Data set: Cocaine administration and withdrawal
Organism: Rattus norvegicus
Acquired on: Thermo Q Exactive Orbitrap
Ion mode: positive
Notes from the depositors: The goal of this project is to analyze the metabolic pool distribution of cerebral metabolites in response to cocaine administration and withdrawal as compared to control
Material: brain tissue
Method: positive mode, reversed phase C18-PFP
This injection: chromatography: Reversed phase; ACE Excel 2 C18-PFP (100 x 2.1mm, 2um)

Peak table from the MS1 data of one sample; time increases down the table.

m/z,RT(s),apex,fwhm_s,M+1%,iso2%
511.8,269,3.6e4,3,-,-
208.2,270,1.4e5,2,-,-
540.1,270,1.4e5,3,36,-
714.0,270,9.4e4,2,33,12
255.3,270,6.6e4,6,-,-
231.2,270,6.3e4,2,-,-
211.2,270,4.6e4,2,-,-
531.5,270,4.5e4,2,-,-
433.3,270,4.5e4,2,-,-
515.9,270,3.5e4,2,-,-
522.5,270,3.2e4,4,-,-
283.1,270,3.0e4,10,-,-
535.7,270,9.3e4,2,35,-
542.5,270,4.3e4,2,-,-
384.2,270,3.7e4,4,39,-
538.0,271,5.6e4,2,-,-
322.2,271,5.0e4,2,35,-
144.3,271,3.8e4,5,-,-
527.4,271,3.2e4,3,-,-
546.5,271,4.4e4,3,-,-
548.7,271,5.2e4,3,-,-
547.5,271,4.9e4,2,-,-
743.8,271,4.8e4,2,-,-
544.9,271,4.1e4,2,-,-
93.1,272,8.5e4,95,-,-
314.2,272,5.4e4,3,-,-
558.8,272,3.7e4,3,-,-
886.9,272,3.3e4,2,67,-
331.0,272,1.2e5,3,-,-
568.8,272,6.5e4,2,53,-
332.1,272,6.5e4,2,32,-
560.4,272,4.8e4,4,-,-
315.2,272,3.9e4,3,-,-
556.1,272,3.2e4,3,-,-
758.1,273,6.4e4,2,-,-
329.3,273,3.4e4,8,-,-
97.9,273,3.1e4,21,-,-
584.1,273,1.3e5,3,58,27
192.2,273,1.2e5,2,-,-
889.7,273,7.8e4,3,-,-
95.5,273,7.5e4,19,-,-
579.9,273,7.1e4,2,-,-
571.1,273,5.8e4,2,-,-
772.6,273,5.0e4,2,-,-
261.2,273,4.3e4,4,-,-
471.0,273,4.1e4,3,43,-
895.6,274,1.2e5,2,37,-
590.7,274,6.8e4,1,-,-
586.5,274,5.8e4,2,-,-
582.6,274,5.4e4,3,-,-
479.6,274,5.3e4,3,-,-
900.4,274,5.2e4,2,-,-
787.4,274,4.3e4,3,27,-
908.6,274,4.2e4,3,-,-
577.9,274,4.1e4,2,26,-
909.7,274,4.0e4,1,-,-
571.5,274,3.6e4,3,-,-
469.3,274,3.0e4,2,-,-
591.7,274,5.8e4,2,-,-
827.5,274,5.8e4,3,-,-
582.1,274,5.3e4,2,-,-
597.6,274,4.8e4,3,29,-
911.3,274,4.5e4,2,67,-
897.6,274,4.1e4,3,50,-
588.7,274,3.5e4,2,-,-
490.5,274,3.3e4,4,-,-
606.1,274,1.3e5,2,39,-
601.9,274,7.6e4,2,31,-
488.6,274,6.2e4,2,-,-
832.9,274,4.8e4,3,66,-
802.1,274,4.1e4,1,-,-
908.0,274,3.7e4,3,-,-
617.2,275,1.3e5,3,-,-
608.5,275,7.7e4,2,-,-
497.3,275,1.0e5,2,-,-
498.3,275,5.5e4,2,-,-
612.9,275,5.4e4,2,52,-
174.2,275,4.1e4,25,-,-
619.4,275,3.9e4,4,-,-
506.0,276,9.1e4,2,-,-
507.0,276,7.7e4,2,38,29
623.7,276,7.6e4,2,39,-
268.9,276,7.1e4,2,-,-
502.8,276,5.5e4,2,46,-
286.2,276,4.2e4,4,-,-
389.3,276,4.1e4,3,-,-
831.4,276,3.9e4,3,35,-
495.8,276,3.8e4,2,-,-
493.8,276,3.7e4,2,-,-
610.7,276,3.2e4,2,-,-
639.1,276,1.2e5,2,-,-
191.1,276,6.4e4,3,-,-
615.4,276,4.5e4,2,-,-
628.9,276,4.2e4,3,-,-
339.3,276,3.4e4,3,-,-
621.9,276,3.4e4,2,-,-
177.1,277,1.2e5,3,-,-
317.2,277,6.7e4,2,-,-
316.2,277,5.5e4,2,-,-
630.6,277,5.3e4,2,25,-
213.1,277,5.0e4,4,-,-
241.1,277,4.6e4,3,-,-
315.2,277,4.0e4,3,-,-
513.3,277,3.7e4,2,-,-
523.7,277,1.3e5,2,47,-
520.1,277,6.0e4,3,-,-
519.1,277,4.7e4,3,-,-
522.6,277,3.8e4,2,-,-
645.7,277,3.0e4,2,55,-
532.6,277,1.4e5,2,-,-
661.2,277,1.1e5,2,56,-
533.5,277,9.9e4,1,41,-
656.9,277,6.2e4,3,-,-
525.4,277,4.2e4,3,-,-
394.5,277,4.0e4,2,-,-
652.6,277,3.7e4,2,-,-
649.6,277,3.7e4,3,-,-
526.3,277,3.2e4,3,-,-
528.8,278,7.2e4,2,-,-
538.1,278,4.9e4,2,-,-
667.8,278,4.6e4,2,-,-
527.5,278,3.9e4,3,-,-
539.2,278,3.3e4,3,-,-
672.2,278,1.2e5,3,-,-
683.2,278,1.1e5,2,35,-
204.2,278,9.4e4,8,-,-
663.4,278,5.5e4,2,-,-
536.6,278,4.1e4,4,-,-
670.1,278,3.5e4,4,-,-
659.3,278,3.4e4,3,-,-
547.2,278,3.1e4,3,-,-
551.1,279,1.1e5,2,-,-
694.1,279,7.0e4,2,-,-
546.7,279,6.2e4,3,48,-
537.6,279,4.7e4,4,-,-
540.0,279,4.4e4,2,-,-
545.3,279,4.1e4,3,-,-
536.1,279,4.0e4,2,-,-
559.0,279,1.4e5,2,-,-
552.2,279,6.4e4,3,56,-
555.5,279,5.9e4,2,56,-
695.4,279,4.1e4,2,-,-
689.8,279,3.7e4,2,-,-
557.2,279,3.6e4,3,-,-
559.9,280,1.1e5,2,-,-
568.8,280,1.1e5,2,59,-
557.6,280,6.8e4,3,-,-
554.1,280,5.8e4,2,-,-
564.3,280,5.3e4,3,-,-
696.6,280,3.7e4,2,-,-
577.4,280,1.2e5,3,-,-
705.1,280,8.4e4,2,57,-
716.3,280,7.0e4,2,42,-
565.1,280,5.2e4,2,-,-
561.7,280,3.2e4,3,-,-
582.0,280,9.8e4,2,-,-
573.2,280,9.1e4,2,-,-
578.6,280,7.8e4,2,30,-
562.9,280,6.0e4,2,-,-
566.3,280,5.7e4,2,-,-
571.7,280,4.5e4,3,-,-
567.3,280,4.3e4,2,-,-
484.4,280,3.9e4,4,-,-
483.4,280,3.4e4,3,-,-
727.2,281,7.0e4,2,-,-
575.2,281,5.5e4,3,-,-
718.9,281,3.8e4,3,-,-
435.2,281,3.2e4,2,40,-
587.4,281,8.7e4,2,-,-
590.9,281,7.3e4,2,57,-
499.1,281,7.1e4,2,41,-
498.4,281,6.3e4,2,-,-
502.6,281,5.4e4,2,-,-
583.7,281,4.8e4,2,-,-
491.7,281,4.1e4,2,-,-
739.5,281,4.0e4,3,-,-
734.0,281,3.9e4,2,-,-
507.3,281,3.8e4,2,-,-
740.4,281,3.8e4,3,-,-
488.8,281,3.6e4,2,-,-
725.2,281,3.3e4,2,-,-
596.3,282,1.1e5,2,-,-
603.9,282,1.0e5,2,-,-
599.6,282,8.8e4,2,-,-
749.3,282,7.7e4,2,52,-
608.3,282,6.7e4,3,61,-
510.1,282,5.5e4,2,-,-
600.2,282,5.4e4,2,-,-
496.5,282,3.6e4,4,-,-
744.9,282,3.2e4,2,-,-
505.2,282,3.2e4,5,-,-
604.9,282,1.1e5,2,49,-
512.9,282,1.0e5,2,-,-
613.6,282,9.0e4,1,32,-
514.0,282,7.5e4,1,41,-
760.2,282,7.2e4,2,-,-
606.9,282,7.1e4,2,-,-
598.2,282,6.6e4,2,26,-
601.0,282,5.8e4,2,-,-
601.7,282,5.0e4,4,-,-
